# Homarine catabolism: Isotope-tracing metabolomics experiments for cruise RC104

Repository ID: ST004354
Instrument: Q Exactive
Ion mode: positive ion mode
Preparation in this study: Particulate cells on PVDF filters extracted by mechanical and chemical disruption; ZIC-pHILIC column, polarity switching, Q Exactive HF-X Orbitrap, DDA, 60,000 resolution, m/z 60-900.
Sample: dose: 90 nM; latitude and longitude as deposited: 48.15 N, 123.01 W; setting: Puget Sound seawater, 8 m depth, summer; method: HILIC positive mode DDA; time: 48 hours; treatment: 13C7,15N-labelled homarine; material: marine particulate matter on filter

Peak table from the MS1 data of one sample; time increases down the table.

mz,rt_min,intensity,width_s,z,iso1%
247.1285,12.84,8.7e3,19,-,-
193.1333,12.84,7.6e3,70,-,-
236.1125,12.87,1.7e4,32,-,-
846.3074,12.89,2.9e4,28,-,-
439.1291,12.89,2.8e4,18,-,-
463.2207,12.89,1.2e4,15,-,-
97.0287,12.89,9.6e3,31,-,-
159.0302,12.89,8.5e3,12,-,-
147.0076,12.89,8.4e3,60,-,-
182.0575,12.89,8.4e3,12,-,-
199.0411,12.91,5.6e4,11,-,-
439.1416,12.91,4.3e4,15,1,17
255.1070,12.91,1.3e4,15,-,-
455.1065,12.91,1.3e4,17,-,-
123.0551,12.91,1.1e4,53,-,-
274.0337,12.91,8.9e3,27,-,-
187.0381,12.91,7.7e3,17,-,-
417.1596,12.94,2.9e4,17,-,-
462.2175,12.96,6.2e4,15,-,-
324.6252,12.96,1.4e4,22,-,-
124.0062,12.96,1.3e4,28,-,-
847.3100,12.96,8.9e3,28,-,-
82.0531,12.96,7.8e3,10,-,-
277.1390,12.98,2.7e4,20,-,-
141.0062,12.98,1.8e4,13,-,-
260.0526,12.98,1.5e4,25,-,-
277.1025,12.98,1.1e4,16,-,-
305.1267,13.01,2.1e4,25,-,-
338.0897,13.01,1.4e4,20,-,-
352.2589,13.01,1.0e4,88,-,-
196.9749,13.01,8.1e3,16,-,-
401.0602,13.03,2.9e4,20,-,-
398.9670,13.03,8.8e3,39,-,-
457.1866,13.06,3.6e4,18,2,50
257.9984,13.06,9.0e3,11,-,-
392.2869,13.06,7.8e3,36,-,-
61.0484,13.06,7.6e3,16,-,-
423.0890,13.08,7.7e3,12,-,-
211.1074,13.08,7.6e3,13,-,-
440.1157,13.10,2.3e4,18,-,-
99.0406,13.10,8.3e3,86,-,-
325.0426,13.13,1.2e4,35,-,-
311.9657,13.13,1.1e4,90,-,-
170.0115,13.15,3.8e4,31,-,-
118.0350,13.15,2.2e4,114,-,-
95.0495,13.17,3.8e4,28,-,-
305.4612,13.17,1.5e4,22,-,-
414.9799,13.17,1.0e4,98,-,-
261.0366,13.17,1.0e4,20,-,-
180.1089,13.17,1.0e4,79,-,-
165.0638,13.20,4.8e4,66,-,-
133.0971,13.20,1.1e4,113,-,-
262.1505,13.20,1.1e4,20,-,-
236.1488,13.20,7.8e3,11,-,-
348.0697,13.20,7.6e3,20,-,-
275.1709,13.22,3.9e4,17,1,24
347.1667,13.22,1.4e4,20,-,-
319.1607,13.22,9.2e3,11,-,-
232.0925,13.24,1.9e4,31,-,-
102.5358,13.26,2.2e4,118,-,-
442.1995,13.26,1.7e4,18,2,51
384.4022,13.26,9.4e3,109,-,-
438.9972,13.26,8.9e3,64,-,-
145.9852,13.26,8.5e3,15,-,-
126.0348,13.26,8.5e3,119,-,-
123.0151,13.26,8.2e3,130,-,-
158.0147,13.29,2.4e4,107,-,-
229.9496,13.29,1.4e4,32,-,-
234.1445,13.29,8.5e3,17,-,-
240.9853,13.29,8.2e3,15,-,-
84.0118,13.31,3.6e4,177,-,-
246.0485,13.31,8.9e3,22,-,-
263.0943,13.31,8.8e3,15,-,-
164.0531,13.33,1.5e4,27,-,-
205.0221,13.33,1.1e4,23,-,-
318.0592,13.36,1.2e4,21,-,-
439.9934,13.36,1.1e4,98,-,-
83.0560,13.36,8.6e3,45,-,-
269.9736,13.36,8.5e3,17,-,-
123.0654,13.36,7.9e3,70,-,-
223.0206,13.38,1.3e4,70,-,-
261.1554,13.40,5.7e4,16,-,-
142.0262,13.40,5.1e4,40,-,-
112.0507,13.40,2.0e4,38,-,-
232.1401,13.40,1.5e4,25,-,-
170.0267,13.40,8.5e3,59,-,-
134.0963,13.40,7.7e3,20,-,-
393.6550,13.43,2.9e4,14,2,39
345.9412,13.43,8.9e3,106,-,-
113.0711,13.43,7.7e3,18,-,-
215.0887,13.45,1.4e4,38,-,-
77.0391,13.45,8.3e3,16,-,-
129.0658,13.47,6.2e4,5,-,-
138.0548,13.47,4.8e4,5,-,-
124.0038,13.47,2.3e4,126,-,-
143.0814,13.47,1.6e4,12,-,-
198.1275,13.47,1.0e4,56,-,-
276.1550,13.47,8.9e3,18,-,-
92.0710,13.47,8.6e3,22,-,-
229.1988,13.47,8.0e3,31,-,-
